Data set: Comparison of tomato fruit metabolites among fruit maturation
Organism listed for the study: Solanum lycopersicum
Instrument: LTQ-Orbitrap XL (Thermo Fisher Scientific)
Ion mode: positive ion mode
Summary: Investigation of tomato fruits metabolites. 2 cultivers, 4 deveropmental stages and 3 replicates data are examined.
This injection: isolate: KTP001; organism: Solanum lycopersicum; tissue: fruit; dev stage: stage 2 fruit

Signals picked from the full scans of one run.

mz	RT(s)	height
235.186	4445	5.5e4
327.153	4445	3.6e4
534.937	4450	4.2e4
235.184	4452	1.5e5
327.159	4454	4.2e4
327.174	4467	4.5e4
111.020	4477	5.2e4
199.325	4486	5.1e4
235.185	4496	1.1e5
199.327	4502	4.8e4
578.131	4502	3.3e4
327.151	4506	4.0e4
235.176	4508	1.1e5
578.144	4508	4.7e4
327.172	4518	3.3e4
235.189	4527	3.4e4
327.188	4531	3.7e4
199.328	4533	4.7e4
327.168	4539	3.4e4
199.334	4549	3.7e4
534.937	4552	4.4e4
327.174	4554	3.5e4
235.176	4556	6.9e4
199.325	4558	4.5e4
235.172	4566	3.6e4
199.330	4568	6.3e4
327.194	4568	4.4e4
577.921	4574	3.3e4
199.327	4576	5.8e4
235.184	4580	1.0e5
327.180	4589	4.6e4
702.214	4593	5.5e4
199.330	4599	3.6e4
327.186	4599	3.4e4
195.088	4603	4.5e4
327.170	4603	4.3e4
327.175	4615	3.7e4
577.954	4615	3.2e4
327.163	4624	3.2e4
534.937	4634	4.7e4
